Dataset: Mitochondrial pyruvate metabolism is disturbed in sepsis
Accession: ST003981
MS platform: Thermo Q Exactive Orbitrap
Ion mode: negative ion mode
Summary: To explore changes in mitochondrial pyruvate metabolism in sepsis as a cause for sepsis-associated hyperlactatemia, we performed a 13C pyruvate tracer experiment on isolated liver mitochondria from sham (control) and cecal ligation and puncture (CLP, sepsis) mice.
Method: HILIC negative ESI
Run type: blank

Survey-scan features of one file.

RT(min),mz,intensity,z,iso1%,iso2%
36.17,115.921,1.6e7,-,-,-
36.20,141.017,1.6e7,-,-,-
36.27,115.921,1.6e7,-,-,-
36.29,116.929,1.0e7,-,-,-
36.29,158.939,4.5e6,-,-,-
36.47,115.921,1.6e7,-,-,-
36.54,141.017,1.4e7,-,-,-
36.67,115.921,1.4e7,-,-,-
36.80,101.024,3.7e6,-,-,-
36.81,115.921,1.7e7,-,-,-
36.81,116.929,1.1e7,-,-,-
36.81,130.944,6.5e6,-,-,-
36.81,100.934,4.1e6,-,-,-
36.81,115.040,4.1e6,-,-,-
36.81,131.035,3.8e6,-,-,-
36.84,161.045,1.8e7,-,-,-
36.87,115.921,1.4e7,-,-,-
36.87,116.929,9.7e6,-,-,-
36.95,130.944,6.0e6,-,-,-
36.96,115.921,1.3e7,-,-,-
